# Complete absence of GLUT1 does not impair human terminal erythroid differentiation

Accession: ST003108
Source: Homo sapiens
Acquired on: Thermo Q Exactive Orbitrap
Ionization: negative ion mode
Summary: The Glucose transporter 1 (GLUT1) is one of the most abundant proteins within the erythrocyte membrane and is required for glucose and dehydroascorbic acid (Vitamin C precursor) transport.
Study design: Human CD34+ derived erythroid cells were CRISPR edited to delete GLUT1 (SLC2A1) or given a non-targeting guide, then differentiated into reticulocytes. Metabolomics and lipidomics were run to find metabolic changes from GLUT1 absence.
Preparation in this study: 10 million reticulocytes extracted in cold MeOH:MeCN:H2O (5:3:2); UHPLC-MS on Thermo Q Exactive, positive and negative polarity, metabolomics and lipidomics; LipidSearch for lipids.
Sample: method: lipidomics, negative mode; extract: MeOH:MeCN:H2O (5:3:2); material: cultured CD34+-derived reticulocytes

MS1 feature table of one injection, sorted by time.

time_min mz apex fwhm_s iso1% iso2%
4.80 189.0763 1.1e4 7 - -
4.80 175.0604 1.1e4 6 - -
4.80 301.2022 1.0e4 4 - -
4.80 139.0221 1.0e4 2 - -
4.80 371.2079 1.0e4 3 - -
4.80 222.8406 9.9e3 4 - -
4.81 221.0244 1.1e5 6 - -
4.81 263.0717 2.3e4 5 - -
4.81 810.5300 1.5e5 6 49 20
4.81 303.2331 2.2e4 10 - -
4.81 410.9875 1.9e4 7 - -
4.81 411.0240 1.3e4 5 - -
4.81 492.9907 9.7e3 3 - -
4.81 267.1967 9.5e3 11 - -
4.82 246.9811 4.0e4 10 - -
4.82 282.2520 3.3e4 9 27 -
4.82 328.9845 2.9e4 7 - -
4.82 340.9407 2.4e4 8 - -
4.82 247.0176 1.9e4 7 - -
4.82 331.9590 1.9e4 6 - -
4.82 834.5299 1.6e4 5 - -
4.82 352.9457 1.3e4 6 - -
4.82 141.0212 1.3e4 6 - -
4.82 286.9739 1.2e4 5 - -
4.82 1069.5736 1.2e4 3 - -
4.82 255.2456 1.1e4 6 - -
4.82 215.0557 1.1e4 8 - -
4.82 331.9955 9.9e3 4 - -
4.82 189.0398 9.8e3 6 - -
4.83 329.0208 1.7e4 5 - -
4.83 270.9427 1.2e4 6 - -
4.83 205.0864 1.2e4 12 - -
4.83 219.1751 1.1e4 10 - -
4.83 254.2207 1.1e4 9 - -
4.83 255.2221 1.3e4 8 - -
4.83 237.1495 8.0e3 7 - -
4.84 179.0134 3.1e4 9 - -
4.85 249.9558 1.1e4 3 - -
4.85 277.1653 6.6e3 2 - -
4.85 364.9610 1.0e4 7 - -
4.85 253.1809 9.7e3 6 - -
4.87 325.1658 1.0e4 8 - -
4.87 237.1131 8.2e3 5 - -
4.87 337.2365 7.6e3 2 - -
4.87 819.1572 7.3e3 3 - -
4.87 367.2127 1.2e4 6 - -
4.87 307.1553 8.7e3 7 - -
4.87 279.1603 8.3e3 5 - -
4.87 194.0816 6.7e3 2 - -
4.88 818.1583 8.4e3 6 - -
4.89 282.9577 2.3e4 8 - -
4.89 285.9323 1.1e4 8 - -
4.89 281.1759 8.0e3 3 - -
4.89 1379.9901 6.0e3 4 - -
4.89 207.1022 7.4e3 4 - -
4.90 311.2230 7.5e3 6 - -
4.90 877.1457 9.8e3 5 - -
4.90 249.1860 8.3e3 6 - -
4.90 140.0342 8.0e3 4 - -
4.90 879.1233 7.9e3 5 - -
4.90 561.9078 6.7e3 2 - -
4.93 196.0973 6.8e3 5 - -
4.93 242.1397 6.3e3 4 - -
4.94 1157.1676 7.4e3 3 - -
4.95 151.0754 5.9e3 3 - -
4.96 427.0253 8.0e3 4 - -
4.96 317.9766 7.7e3 3 - -
